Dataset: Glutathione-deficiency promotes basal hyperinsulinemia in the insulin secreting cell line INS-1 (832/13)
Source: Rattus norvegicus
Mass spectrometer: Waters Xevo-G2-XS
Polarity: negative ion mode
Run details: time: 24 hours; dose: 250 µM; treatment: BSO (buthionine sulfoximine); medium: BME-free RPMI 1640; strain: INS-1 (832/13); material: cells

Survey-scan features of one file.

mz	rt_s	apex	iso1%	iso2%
522.999	301	2.1e5	10	3
209.004	301	1.9e5	-	-
769.009	301	1.9e5	15	-
619.272	301	9.1e4	-	-
223.020	302	1.7e6	5	-
851.014	302	1.3e5	-	-
1135.003	302	1.2e5	-	-
1015.021	302	9.4e4	-	-
701.290	303	9.6e4	-	-
538.019	303	1.8e5	-	-
784.031	305	1.9e5	-	-
933.018	305	1.2e5	21	-
619.018	306	2.4e6	10	2
865.031	306	9.5e5	16	-
1029.037	307	5.9e5	-	-
701.024	307	3.1e6	10	2
783.028	307	1.5e6	-	-
947.036	307	8.6e5	17	5
1111.042	307	4.2e5	-	-
389.029	308	1.0e5	-	-
305.024	308	5.7e6	6	-
1149.018	308	3.5e5	24	-
633.290	308	6.4e5	-	-
387.028	308	8.1e6	8	-
387.386	308	1.7e5	-	-
470.033	309	7.7e5	16	-
305.340	309	1.2e5	-	-
634.040	310	1.6e6	20	-
552.035	310	1.2e6	-	-
551.270	310	6.1e5	-	-
469.248	310	4.5e5	2	-
1193.043	310	3.1e5	-	-
305.200	310	2.8e5	-	-
879.345	310	1.9e5	-	-
469.426	310	1.7e5	16	-
633.612	310	1.6e5	27	-
961.363	310	1.5e5	-	-
551.572	310	1.4e5	51	-
715.652	310	1.4e5	33	-
1030.040	310	1.2e5	-	-
469.528	310	1.1e5	-	-
798.045	311	1.1e6	24	3
633.499	311	2.3e5	12	-
551.462	311	2.2e5	18	-
879.048	311	4.4e6	-	-
551.034	311	1.1e7	-	-
715.041	311	1.1e7	16	-
469.031	311	8.5e6	-	-
715.310	311	5.9e5	-	-
881.051	311	1.8e5	-	-
962.054	312	6.4e5	-	-
553.036	312	2.2e5	14	-
1112.044	312	9.6e4	-	-
1043.053	312	2.5e6	19	5
880.050	312	7.1e5	-	-
797.326	312	3.3e5	-	-
715.531	312	2.0e5	-	-
633.036	313	1.1e7	-	-
797.044	313	7.0e6	-	-
961.052	313	4.0e6	-	-
1125.057	313	1.7e6	21	6
963.053	313	1.8e5	12	-
1067.015	314	4.5e5	22	7
985.010	314	4.8e5	18	6
903.007	314	4.9e5	17	5
141.016	315	2.4e6	3	1
821.003	315	4.2e5	15	4
738.998	315	4.0e5	12	4
656.996	315	2.8e5	11	4
888.990	315	1.6e5	19	7
806.988	315	1.4e5	17	5
574.990	315	1.4e5	11	-
724.982	315	1.3e5	12	5
642.980	315	8.8e4	11	5
281.106	319	1.4e5	13	4
237.090	324	3.7e5	8	3
259.090	330	7.6e5	6	1
118.049	330	3.7e5	3	1
200.053	330	1.2e5	6	-
245.044	332	1.4e6	5	1
196.028	333	1.8e5	5	3
124.005	333	9.2e4	3	4
286.061	334	2.2e6	8	4
367.060	335	1.3e5	9	7
172.033	335	1.3e5	11	-
195.051	338	1.5e6	4	1
216.097	340	3.0e5	8	-
286.061	345	3.3e6	13	6
166.017	345	1.4e6	4	3
595.109	345	4.8e5	13	8
341.107	346	1.7e5	10	2
193.063	347	1.5e5	6	-
313.113	350	2.6e6	11	1
145.062	351	3.1e6	9	1
127.051	351	1.3e6	-	-
265.083	351	3.3e5	11	1
128.034	351	2.9e5	4	-
109.038	351	1.2e5	5	-
299.096	355	1.0e5	9	2
154.060	356	1.1e5	6	-
